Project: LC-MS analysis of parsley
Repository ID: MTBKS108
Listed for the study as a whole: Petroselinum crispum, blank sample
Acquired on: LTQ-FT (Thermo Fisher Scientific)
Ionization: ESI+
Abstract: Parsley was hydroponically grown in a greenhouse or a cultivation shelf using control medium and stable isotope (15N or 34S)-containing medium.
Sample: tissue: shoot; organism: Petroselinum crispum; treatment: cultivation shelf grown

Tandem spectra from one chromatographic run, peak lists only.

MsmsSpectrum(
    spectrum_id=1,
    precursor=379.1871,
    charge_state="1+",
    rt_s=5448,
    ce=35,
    peak_list=[(279.0627, 10), (284.1870, 9), (295.3678, 10), (319.1921, 20), (321.3337, 18), (333.2500, 10), (337.3383, 12), (360.3675, 46), (361.3510, 100), (364.0616, 14)]
)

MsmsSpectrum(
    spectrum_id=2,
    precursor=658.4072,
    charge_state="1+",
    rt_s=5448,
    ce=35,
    peak_list=[(378.2944, 2), (517.5010, 83), (518.5534, 100), (560.5555, 3), (561.5258, 2), (616.4265, 3), (623.4521, 3), (640.5419, 61), (641.5131, 94)]
)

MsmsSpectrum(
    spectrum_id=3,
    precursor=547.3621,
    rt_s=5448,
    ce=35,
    peak_list=[(307.3564, 7), (317.2765, 5), (374.3984, 7), (437.4559, 6), (455.0958, 5), (459.3768, 6), (473.3536, 6), (511.4491, 22), (528.7608, 24), (529.4724, 100)]
)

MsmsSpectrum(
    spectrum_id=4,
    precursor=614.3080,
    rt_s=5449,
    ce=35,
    peak_list=[(361.2339, 18), (479.5502, 23), (515.6863, 17), (521.5391, 16), (553.4409, 28), (567.3313, 26), (569.2490, 22), (578.2165, 26), (595.4998, 61), (596.4367, 100)]
)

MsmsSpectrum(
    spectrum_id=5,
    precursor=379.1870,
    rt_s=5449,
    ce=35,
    peak_list=[(241.2110, 12), (277.1748, 11), (281.0056, 13), (311.2014, 16), (319.2759, 15), (321.2607, 20), (332.3052, 20), (337.1924, 12), (351.3252, 14), (361.3057, 100)]
)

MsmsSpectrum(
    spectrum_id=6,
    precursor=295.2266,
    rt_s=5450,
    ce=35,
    peak_list=[(151.1270, 2), (161.1195, 3), (179.0436, 3), (241.1993, 5), (249.1224, 2), (253.1814, 2), (259.2091, 5), (277.2011, 100)]
)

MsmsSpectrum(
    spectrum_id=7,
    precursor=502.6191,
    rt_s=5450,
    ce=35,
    peak_list=[(302.2122, 14), (335.1680, 15), (359.2905, 17), (410.4722, 26), (417.3568, 14), (457.3900, 15), (466.5029, 17), (471.3571, 22), (484.3342, 100), (485.2406, 56)]
)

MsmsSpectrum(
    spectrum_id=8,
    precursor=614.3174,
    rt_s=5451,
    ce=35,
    peak_list=[(309.2141, 15), (449.1626, 14), (551.3983, 15), (553.6385, 17), (567.4267, 23), (577.6439, 14), (578.4780, 22), (591.1447, 16), (595.4442, 100), (596.3965, 79)]
)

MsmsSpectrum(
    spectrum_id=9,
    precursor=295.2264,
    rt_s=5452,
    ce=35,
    peak_list=[(151.1341, 2), (161.1402, 3), (179.1329, 3), (237.1955, 2), (241.2522, 3), (259.2024, 4), (277.2008, 100)]
)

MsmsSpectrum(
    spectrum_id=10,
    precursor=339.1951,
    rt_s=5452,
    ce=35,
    peak_list=[(148.9998, 45), (163.1008, 18), (177.0949, 21), (203.1469, 62), (241.1256, 56), (255.2618, 24), (257.2218, 19), (283.2717, 13), (297.3151, 9), (321.2471, 100)]
)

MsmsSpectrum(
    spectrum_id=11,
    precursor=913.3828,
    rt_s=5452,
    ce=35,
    peak_list=[(271.0789, 100), (433.1752, 12), (475.0993, 6), (519.2412, 58), (569.5785, 4), (665.4687, 7), (827.1817, 10), (869.4996, 3), (894.6263, 8), (895.4852, 7)]
)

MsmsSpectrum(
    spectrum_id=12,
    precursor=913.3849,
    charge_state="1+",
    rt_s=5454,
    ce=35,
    peak_list=[(271.1486, 100), (433.1614, 10), (475.2266, 5), (519.1298, 59), (665.6319, 3), (778.5142, 4), (827.3126, 6), (876.8777, 4), (894.4413, 6), (895.3367, 8)]
)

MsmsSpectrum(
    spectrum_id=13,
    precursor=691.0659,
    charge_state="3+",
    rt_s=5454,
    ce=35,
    peak_list=[(270.2859, 15), (288.3254, 21), (511.4931, 20), (529.4465, 94), (588.7010, 14), (645.0662, 14), (647.5351, 24), (655.5981, 15), (672.4791, 100), (673.4975, 64)]
)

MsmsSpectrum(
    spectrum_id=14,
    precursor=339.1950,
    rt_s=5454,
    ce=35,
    peak_list=[(148.9748, 49), (177.0967, 19), (203.1291, 74), (241.2335, 67), (255.1890, 19), (257.2039, 25), (283.1169, 19), (303.1687, 15), (320.2659, 16), (321.2828, 100)]
)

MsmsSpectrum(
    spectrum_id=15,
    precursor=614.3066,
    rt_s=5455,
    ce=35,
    peak_list=[(367.2106, 8), (525.3475, 15), (538.7800, 11), (555.5599, 12), (567.9415, 26), (569.0142, 17), (577.7994, 9), (584.3897, 12), (595.4483, 100), (596.4100, 32)]
)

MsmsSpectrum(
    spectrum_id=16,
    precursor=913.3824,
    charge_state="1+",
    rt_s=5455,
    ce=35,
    peak_list=[(271.1249, 100), (433.1631, 7), (519.2377, 52), (529.4011, 2), (647.3572, 3), (665.5161, 5), (827.2984, 13), (867.4921, 3), (869.4284, 3), (895.1666, 10)]
)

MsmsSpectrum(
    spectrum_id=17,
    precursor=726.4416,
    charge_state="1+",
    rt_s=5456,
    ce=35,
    peak_list=[(511.5365, 30), (530.2750, 33), (593.5497, 33), (596.4351, 27), (643.2244, 32), (665.8760, 28), (681.2813, 44), (683.3630, 42), (708.6854, 43), (709.5854, 100)]
)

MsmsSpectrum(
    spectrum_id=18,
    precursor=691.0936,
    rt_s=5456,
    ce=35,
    peak_list=[(270.2184, 13), (288.9414, 13), (402.2687, 14), (529.4761, 41), (541.1135, 13), (544.6195, 17), (592.5451, 13), (654.4726, 23), (672.4788, 100), (673.5122, 66)]
)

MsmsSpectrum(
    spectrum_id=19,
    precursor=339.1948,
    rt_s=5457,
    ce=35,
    peak_list=[(149.0693, 53), (163.1444, 16), (177.1488, 20), (203.0872, 66), (239.2310, 11), (241.2534, 60), (255.1491, 25), (257.2239, 24), (283.2701, 18), (321.2687, 100)]
)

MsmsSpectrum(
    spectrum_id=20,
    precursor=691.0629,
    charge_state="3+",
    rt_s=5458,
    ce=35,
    peak_list=[(503.9681, 19), (518.7975, 26), (528.6953, 17), (529.5359, 76), (546.1505, 23), (631.4404, 22), (646.1511, 26), (654.9816, 31), (672.4551, 100), (673.4014, 94)]
)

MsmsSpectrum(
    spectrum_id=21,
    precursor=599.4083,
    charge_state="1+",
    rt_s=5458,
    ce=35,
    peak_list=[(221.1981, 28), (377.2742, 11), (391.4697, 9), (507.4021, 100), (538.4258, 10), (539.5172, 11), (563.6430, 12), (567.0444, 9), (580.8338, 29), (581.4867, 89)]
)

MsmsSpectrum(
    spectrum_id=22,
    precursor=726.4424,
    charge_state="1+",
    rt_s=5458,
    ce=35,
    peak_list=[(293.3258, 14), (423.4481, 14), (499.2355, 21), (524.4450, 17), (529.4869, 18), (559.7729, 14), (614.1705, 20), (683.6287, 40), (708.6411, 56), (709.6415, 100)]
)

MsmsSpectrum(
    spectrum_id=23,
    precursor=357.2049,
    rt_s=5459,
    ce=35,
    peak_list=[(149.0429, 7), (203.2154, 14), (247.1704, 11), (255.1908, 7), (257.0995, 22), (269.0341, 7), (310.8890, 7), (321.1902, 13), (325.3050, 8), (339.2990, 100)]
)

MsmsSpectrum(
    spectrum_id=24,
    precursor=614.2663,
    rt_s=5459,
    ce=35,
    peak_list=[(391.1696, 11), (463.3334, 12), (521.3868, 18), (525.3376, 13), (554.7824, 15), (565.0952, 10), (577.5672, 24), (595.4147, 100), (596.3929, 64), (597.3955, 25)]
)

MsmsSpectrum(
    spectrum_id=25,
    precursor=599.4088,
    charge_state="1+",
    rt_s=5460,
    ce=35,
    peak_list=[(221.1550, 34), (333.2291, 9), (377.3316, 9), (441.4114, 9), (489.3314, 14), (507.4341, 100), (525.5529, 8), (553.3294, 11), (563.2643, 11), (581.3848, 93)]
)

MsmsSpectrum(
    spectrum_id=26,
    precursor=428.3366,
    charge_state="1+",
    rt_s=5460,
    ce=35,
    peak_list=[(138.1019, 8), (156.1025, 5), (272.2527, 4), (314.2443, 3), (392.4305, 5), (410.3938, 100)]
)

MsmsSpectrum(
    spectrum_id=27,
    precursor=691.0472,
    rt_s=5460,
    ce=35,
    peak_list=[(271.2189, 18), (473.2831, 18), (529.4795, 30), (561.0778, 15), (593.5551, 21), (609.3433, 19), (644.1746, 15), (648.1179, 19), (672.4354, 100), (673.4041, 34)]
)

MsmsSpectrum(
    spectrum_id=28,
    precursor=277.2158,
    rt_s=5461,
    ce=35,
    peak_list=[(135.0728, 32), (149.0977, 40), (163.1162, 28), (165.1387, 45), (179.1445, 37), (207.1819, 30), (221.1585, 29), (235.1771, 29), (241.2139, 46), (259.3019, 100)]
)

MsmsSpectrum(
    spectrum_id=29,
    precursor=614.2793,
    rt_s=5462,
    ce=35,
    peak_list=[(391.2579, 12), (456.4242, 13), (521.8027, 13), (540.4652, 17), (553.4487, 31), (569.3547, 18), (577.4839, 18), (578.2980, 27), (595.4711, 100), (596.4686, 74)]
)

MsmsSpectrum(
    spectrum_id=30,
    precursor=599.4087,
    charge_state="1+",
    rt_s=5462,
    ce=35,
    peak_list=[(203.0956, 8), (221.1724, 38), (391.3485, 10), (441.2267, 11), (507.3778, 100), (538.5213, 8), (539.4467, 9), (563.5688, 11), (580.5604, 17), (581.5524, 85)]
)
